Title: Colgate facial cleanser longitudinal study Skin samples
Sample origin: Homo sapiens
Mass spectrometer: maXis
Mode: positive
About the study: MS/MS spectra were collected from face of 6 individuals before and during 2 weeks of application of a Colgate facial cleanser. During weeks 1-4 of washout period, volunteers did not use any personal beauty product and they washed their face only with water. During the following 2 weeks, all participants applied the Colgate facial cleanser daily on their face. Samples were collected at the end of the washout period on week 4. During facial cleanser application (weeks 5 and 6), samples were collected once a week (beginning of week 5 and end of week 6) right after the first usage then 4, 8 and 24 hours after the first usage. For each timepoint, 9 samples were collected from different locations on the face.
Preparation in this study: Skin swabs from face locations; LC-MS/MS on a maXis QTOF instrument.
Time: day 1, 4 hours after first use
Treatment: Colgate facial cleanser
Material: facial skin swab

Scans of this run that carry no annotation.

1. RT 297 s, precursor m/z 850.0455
moz:808.001, ab:100
moz:850.047, ab:55
moz:809.004, ab:24
moz:675.989, ab:14
moz:543.964, ab:9
moz:193.124, ab:8
moz:563.966, ab:7
moz:655.959, ab:6
moz:197.119, ab:6
moz:318.919, ab:6

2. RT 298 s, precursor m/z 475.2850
moz:475.281, ab:100
moz:209.044, ab:9
moz:257.028, ab:9
moz:219.138, ab:9
moz:473.306, ab:8
moz:287.184, ab:8
moz:251.115, ab:8
moz:105.075, ab:7
moz:456.257, ab:7
moz:458.306, ab:7

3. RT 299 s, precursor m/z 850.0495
moz:808.001, ab:100
moz:850.048, ab:35
moz:809.001, ab:15
moz:675.975, ab:12
moz:523.960, ab:6
moz:248.912, ab:6
moz:563.968, ab:6
moz:337.949, ab:5
moz:299.915, ab:5
moz:751.457, ab:5

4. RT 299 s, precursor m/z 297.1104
moz:297.110, ab:100
moz:257.248, ab:18
moz:259.210, ab:15
moz:192.147, ab:13
moz:177.157, ab:12
moz:255.224, ab:12
moz:278.225, ab:12
moz:125.092, ab:12
moz:285.132, ab:12
moz:109.100, ab:11

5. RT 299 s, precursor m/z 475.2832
moz:246.199, ab:100
moz:115.074, ab:92
moz:439.250, ab:90
moz:245.145, ab:89
moz:441.300, ab:70
moz:473.245, ab:61
moz:107.084, ab:59
moz:233.082, ab:58
moz:195.097, ab:56
moz:403.200, ab:56

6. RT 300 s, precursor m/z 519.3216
moz:517.309, ab:100
moz:403.242, ab:64
moz:480.484, ab:59
moz:345.173, ab:46
moz:117.092, ab:45
moz:137.095, ab:44
moz:248.993, ab:40
moz:297.173, ab:40
moz:307.176, ab:40
moz:362.198, ab:40

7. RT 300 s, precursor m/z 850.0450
moz:807.998, ab:100
moz:850.056, ab:35
moz:809.006, ab:16
moz:675.983, ab:15
moz:543.952, ab:12
moz:460.301, ab:8
moz:337.123, ab:8
moz:235.980, ab:7
moz:568.979, ab:7
moz:635.974, ab:7

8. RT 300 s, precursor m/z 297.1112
moz:97.067, ab:100
moz:177.132, ab:97
moz:117.069, ab:91
moz:295.193, ab:75
moz:238.096, ab:74
moz:257.245, ab:71
moz:181.151, ab:69
moz:281.229, ab:66
moz:151.037, ab:40
moz:164.100, ab:32

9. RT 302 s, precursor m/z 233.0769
moz:233.076, ab:100
moz:216.204, ab:23
moz:187.149, ab:22

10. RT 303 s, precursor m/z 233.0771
moz:233.079, ab:100
moz:187.137, ab:13
moz:216.159, ab:11

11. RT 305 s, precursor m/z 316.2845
moz:149.060, ab:100
moz:316.280, ab:97
moz:99.076, ab:31
moz:99.040, ab:28
moz:178.999, ab:27
moz:291.269, ab:25
moz:314.268, ab:23
moz:125.094, ab:22
moz:298.280, ab:22
moz:299.113, ab:18

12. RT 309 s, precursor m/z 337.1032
moz:337.101, ab:100
moz:335.217, ab:25
moz:177.121, ab:4
moz:321.251, ab:4
moz:209.113, ab:4
moz:146.101, ab:4
moz:296.227, ab:4
moz:169.129, ab:4
moz:170.103, ab:3
moz:319.182, ab:3

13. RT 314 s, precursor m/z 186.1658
moz:128.107, ab:100
moz:186.166, ab:53
moz:142.121, ab:29
moz:129.116, ab:27
moz:100.077, ab:26
moz:182.158, ab:23
moz:168.137, ab:22
moz:184.169, ab:20
moz:161.125, ab:19
moz:156.135, ab:15

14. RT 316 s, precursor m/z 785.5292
moz:268.263, ab:100
moz:371.326, ab:88
moz:269.265, ab:18
moz:372.327, ab:14
moz:437.195, ab:3

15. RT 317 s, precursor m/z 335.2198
moz:335.217, ab:100
moz:127.075, ab:20
moz:121.098, ab:10
moz:274.145, ab:10
moz:175.112, ab:9
moz:179.023, ab:9
moz:333.237, ab:9
moz:173.122, ab:9
moz:201.161, ab:8
moz:317.140, ab:8

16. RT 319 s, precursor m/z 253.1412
moz:253.138, ab:100
moz:149.119, ab:13
moz:234.154, ab:8
moz:236.202, ab:8
moz:125.097, ab:4

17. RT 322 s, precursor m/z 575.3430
moz:299.167, ab:100
moz:300.169, ab:27
moz:125.092, ab:15
moz:461.291, ab:15
moz:526.374, ab:13
moz:193.154, ab:13
moz:99.037, ab:12
moz:340.188, ab:12
moz:207.138, ab:11
moz:245.230, ab:11

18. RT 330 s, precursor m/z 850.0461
moz:807.997, ab:100
moz:850.047, ab:46
moz:675.985, ab:16
moz:808.995, ab:13
moz:236.967, ab:9
moz:543.951, ab:8
moz:431.946, ab:6
moz:391.920, ab:5
moz:319.928, ab:5
moz:227.168, ab:4

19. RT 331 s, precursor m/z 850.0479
moz:808.000, ab:100
moz:850.049, ab:48
moz:809.004, ab:21
moz:675.986, ab:11
moz:299.167, ab:8
moz:228.909, ab:6
moz:563.979, ab:6
moz:299.926, ab:5
moz:543.964, ab:5
moz:222.082, ab:4

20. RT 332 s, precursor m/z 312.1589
moz:268.262, ab:100
moz:249.219, ab:34
moz:292.279, ab:26
moz:197.059, ab:26
moz:293.248, ab:24
moz:181.120, ab:23
moz:141.067, ab:22
moz:152.103, ab:22
moz:269.263, ab:22
moz:238.170, ab:20

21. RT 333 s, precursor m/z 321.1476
moz:321.148, ab:100
moz:319.225, ab:80
moz:109.100, ab:21
moz:296.185, ab:17
moz:126.132, ab:16
moz:274.218, ab:16
moz:165.092, ab:15
moz:298.186, ab:14
moz:303.227, ab:14
moz:207.129, ab:13

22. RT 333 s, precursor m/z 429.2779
moz:429.275, ab:100
moz:349.288, ab:28
moz:139.050, ab:13
moz:427.295, ab:11
moz:177.102, ab:11
moz:195.120, ab:10
moz:247.164, ab:10
moz:279.150, ab:9
moz:377.197, ab:9
moz:427.278, ab:9

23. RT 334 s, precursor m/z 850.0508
moz:807.996, ab:100
moz:850.053, ab:45
moz:808.999, ab:27
moz:675.989, ab:21
moz:359.938, ab:20
moz:563.945, ab:18
moz:121.065, ab:18
moz:212.914, ab:17
moz:429.190, ab:17
moz:166.029, ab:16

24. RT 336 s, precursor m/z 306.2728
moz:151.097, ab:100
moz:133.085, ab:32
moz:89.055, ab:24
moz:273.190, ab:14
moz:245.157, ab:12
moz:242.120, ab:11
moz:97.100, ab:10
moz:90.063, ab:9
moz:163.077, ab:8
moz:95.050, ab:8

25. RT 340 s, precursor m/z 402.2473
moz:385.262, ab:100
moz:163.075, ab:91
moz:355.150, ab:90
moz:151.091, ab:83
moz:144.039, ab:76
moz:383.254, ab:74
moz:306.284, ab:61
moz:199.160, ab:58
moz:195.167, ab:56
moz:208.157, ab:56

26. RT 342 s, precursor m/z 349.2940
moz:349.290, ab:100
moz:195.125, ab:37
moz:177.112, ab:35
moz:89.058, ab:26
moz:133.084, ab:23
moz:295.228, ab:18
moz:272.211, ab:15
moz:161.085, ab:14
moz:291.237, ab:13
moz:243.222, ab:12

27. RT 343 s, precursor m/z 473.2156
moz:393.317, ab:100
moz:473.213, ab:93
moz:239.147, ab:28
moz:394.328, ab:21
moz:133.086, ab:9
moz:243.224, ab:8
moz:89.053, ab:6
moz:240.146, ab:6
moz:142.941, ab:6
moz:354.266, ab:5

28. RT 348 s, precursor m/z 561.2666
moz:561.264, ab:100
moz:441.316, ab:6
moz:481.371, ab:6
moz:481.301, ab:2
moz:457.310, ab:1
moz:482.379, ab:1
moz:473.216, ab:1
moz:445.257, ab:1
moz:442.332, ab:1
moz:305.214, ab:1

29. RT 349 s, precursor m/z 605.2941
moz:605.293, ab:100
moz:485.347, ab:8
moz:525.398, ab:3
moz:486.353, ab:2
moz:525.353, ab:1
moz:526.395, ab:1
moz:243.232, ab:1
moz:309.127, ab:1
moz:177.111, ab:1
moz:349.230, ab:1

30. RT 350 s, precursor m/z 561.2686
moz:561.269, ab:100
moz:481.376, ab:28
moz:482.378, ab:13
moz:327.208, ab:7
moz:133.083, ab:6
moz:441.305, ab:6
moz:287.271, ab:4
moz:177.118, ab:4
moz:221.141, ab:3
moz:265.097, ab:2
